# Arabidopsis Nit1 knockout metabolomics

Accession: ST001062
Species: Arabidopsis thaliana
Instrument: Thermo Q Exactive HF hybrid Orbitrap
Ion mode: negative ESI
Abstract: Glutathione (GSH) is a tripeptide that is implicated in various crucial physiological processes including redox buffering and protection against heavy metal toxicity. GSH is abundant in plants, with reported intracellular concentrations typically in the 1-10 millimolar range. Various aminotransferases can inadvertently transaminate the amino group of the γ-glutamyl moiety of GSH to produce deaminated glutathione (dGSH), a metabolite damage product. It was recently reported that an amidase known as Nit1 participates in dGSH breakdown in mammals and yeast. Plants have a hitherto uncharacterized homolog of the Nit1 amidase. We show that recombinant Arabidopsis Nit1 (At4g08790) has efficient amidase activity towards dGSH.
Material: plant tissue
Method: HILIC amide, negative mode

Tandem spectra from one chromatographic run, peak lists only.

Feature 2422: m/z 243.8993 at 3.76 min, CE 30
61.987 (999), 99.925 (62), 151.913 (26), 173.962 (29), 197.906 (445), 197.927 (13), 243.900 (363)

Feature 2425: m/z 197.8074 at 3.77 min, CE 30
61.987 (19), 154.031 (12), 154.050 (11), 160.841 (354), 162.838 (915), 197.808 (999)

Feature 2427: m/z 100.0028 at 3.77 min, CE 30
72.992 (999)

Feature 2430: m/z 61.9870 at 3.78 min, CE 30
61.987 (999)

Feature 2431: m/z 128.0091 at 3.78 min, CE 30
82.029 (159), 117.148 (109), 128.010 (999)

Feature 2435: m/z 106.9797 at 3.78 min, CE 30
79.956 (334), 80.964 (76), 106.980 (999)

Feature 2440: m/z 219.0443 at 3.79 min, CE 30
80.964 (55), 136.007 (12), 164.002 (72), 192.033 (999), 219.044 (83)

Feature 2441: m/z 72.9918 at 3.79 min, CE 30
71.133 (12), 72.992 (999)

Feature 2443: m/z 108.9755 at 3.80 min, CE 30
71.014 (6), 81.952 (323), 82.960 (79), 108.976 (999)

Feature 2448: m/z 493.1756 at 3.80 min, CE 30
79.956 (30), 106.980 (999)

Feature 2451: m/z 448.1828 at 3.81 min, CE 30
61.987 (999), 214.048 (13)

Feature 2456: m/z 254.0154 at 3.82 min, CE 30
61.987 (999), 106.980 (13), 173.009 (18), 217.850 (14)

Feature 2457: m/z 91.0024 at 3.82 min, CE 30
67.904 (999)

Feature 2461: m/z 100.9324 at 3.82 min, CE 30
59.013 (15), 73.028 (31), 76.056 (14), 92.923 (14), 100.932 (999)

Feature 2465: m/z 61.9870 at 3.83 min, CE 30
61.987 (999)

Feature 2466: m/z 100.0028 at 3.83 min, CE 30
52.353 (24), 72.992 (999), 73.643 (22)

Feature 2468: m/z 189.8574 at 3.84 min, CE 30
61.987 (188), 117.915 (41), 143.864 (999), 161.875 (473), 189.858 (147)

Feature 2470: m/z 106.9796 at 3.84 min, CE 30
79.956 (341), 80.964 (80), 106.980 (999)

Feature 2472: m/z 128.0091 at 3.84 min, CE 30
82.029 (792), 84.044 (180), 128.010 (999)

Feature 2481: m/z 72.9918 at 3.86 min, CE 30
55.692 (15), 60.000 (14), 72.992 (999)

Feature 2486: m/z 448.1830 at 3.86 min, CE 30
61.987 (999), 213.055 (16)

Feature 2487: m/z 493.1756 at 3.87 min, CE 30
79.956 (36), 106.980 (999), 107.002 (10)

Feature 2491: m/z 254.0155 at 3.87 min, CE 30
61.987 (999), 173.009 (17), 214.058 (22), 217.850 (17)

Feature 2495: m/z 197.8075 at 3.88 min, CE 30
61.987 (13), 154.050 (13), 160.841 (344), 162.838 (902), 197.807 (999)

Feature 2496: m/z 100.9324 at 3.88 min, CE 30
59.013 (21), 66.098 (17), 73.028 (25), 100.932 (999)

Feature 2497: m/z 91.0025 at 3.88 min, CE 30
69.518 (999)

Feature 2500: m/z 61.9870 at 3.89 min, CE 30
61.987 (999)

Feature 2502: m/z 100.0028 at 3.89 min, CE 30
59.422 (21), 61.313 (19), 65.727 (21), 72.992 (999), 82.987 (19)

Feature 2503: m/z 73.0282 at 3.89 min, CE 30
63.063 (6), 73.028 (999)

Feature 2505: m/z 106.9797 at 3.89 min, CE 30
79.956 (335), 80.964 (86), 106.980 (999)

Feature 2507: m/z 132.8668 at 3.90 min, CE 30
64.893 (6), 71.012 (10), 107.134 (8), 115.003 (28), 132.867 (999)

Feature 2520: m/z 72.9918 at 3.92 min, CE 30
72.992 (253), 73.028 (999)

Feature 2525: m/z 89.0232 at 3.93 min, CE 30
59.013 (61), 69.427 (11), 71.013 (38), 89.023 (999)

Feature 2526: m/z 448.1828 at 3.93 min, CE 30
61.987 (999)

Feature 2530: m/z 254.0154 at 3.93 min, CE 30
61.987 (999), 173.008 (15), 217.850 (16)

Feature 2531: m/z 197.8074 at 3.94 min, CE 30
61.987 (10), 154.050 (13), 160.841 (352), 162.838 (853), 197.807 (999)

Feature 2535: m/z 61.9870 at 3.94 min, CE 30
61.987 (999)

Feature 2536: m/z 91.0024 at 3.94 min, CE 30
52.684 (951), 78.411 (999)

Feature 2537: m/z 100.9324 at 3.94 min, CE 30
59.013 (19), 73.028 (67), 76.111 (19), 100.932 (999)

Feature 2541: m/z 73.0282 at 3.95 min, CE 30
72.992 (240), 73.028 (999)

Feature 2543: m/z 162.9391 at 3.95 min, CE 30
59.013 (124), 61.987 (999), 71.013 (26), 73.028 (19), 85.028 (30), 91.054 (11)

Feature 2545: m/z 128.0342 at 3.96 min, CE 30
82.029 (10), 128.034 (999)

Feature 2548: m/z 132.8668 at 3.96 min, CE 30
71.013 (21), 115.002 (27), 132.867 (999)

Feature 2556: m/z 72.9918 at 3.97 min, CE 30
72.992 (313), 73.028 (999)

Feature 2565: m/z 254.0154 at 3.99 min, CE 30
61.987 (999), 173.008 (11), 216.162 (11), 217.850 (12)

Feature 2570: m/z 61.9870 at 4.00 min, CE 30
61.987 (999)

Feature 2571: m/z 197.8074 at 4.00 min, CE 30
154.050 (12), 160.841 (357), 162.806 (10), 162.838 (903), 197.807 (999)

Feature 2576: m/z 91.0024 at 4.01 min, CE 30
54.800 (912), 67.076 (804), 71.541 (892), 72.647 (999), 79.309 (908)

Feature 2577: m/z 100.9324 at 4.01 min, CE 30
73.028 (26), 100.932 (999)

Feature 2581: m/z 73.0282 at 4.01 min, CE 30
72.992 (869), 73.028 (999)

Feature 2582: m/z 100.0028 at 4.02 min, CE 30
68.963 (25), 72.992 (999), 91.521 (20)

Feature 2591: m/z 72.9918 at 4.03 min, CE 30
72.992 (999), 73.028 (809)

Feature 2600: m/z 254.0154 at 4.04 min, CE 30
61.987 (999), 173.008 (11), 217.850 (17)

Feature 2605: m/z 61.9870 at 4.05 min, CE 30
61.987 (999)

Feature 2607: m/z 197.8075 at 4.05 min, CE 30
61.987 (17), 154.050 (16), 160.841 (300), 162.838 (834), 197.807 (999)

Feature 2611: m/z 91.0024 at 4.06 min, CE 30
88.485 (999)

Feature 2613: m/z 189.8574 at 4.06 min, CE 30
61.987 (171), 101.950 (11), 117.914 (32), 143.864 (999), 146.060 (22), 161.875 (473), 189.858 (156)

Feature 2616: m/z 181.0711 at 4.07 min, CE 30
50.005 (138), 50.942 (147), 60.968 (133), 92.919 (531), 104.927 (182), 125.873 (999), 136.909 (159), 137.024 (212), 137.071 (189), 143.864 (196), 146.868 (231), 151.875 (260), 157.863 (263), 166.027 (873)

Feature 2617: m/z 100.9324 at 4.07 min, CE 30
60.900 (14), 73.028 (24), 73.995 (15), 100.932 (999)

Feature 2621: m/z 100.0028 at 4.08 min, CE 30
72.992 (999), 95.162 (26)

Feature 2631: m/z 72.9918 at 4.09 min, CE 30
52.670 (16), 72.992 (999)

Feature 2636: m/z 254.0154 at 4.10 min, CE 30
61.987 (999), 217.851 (13)

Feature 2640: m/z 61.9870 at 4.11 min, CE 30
61.987 (999)
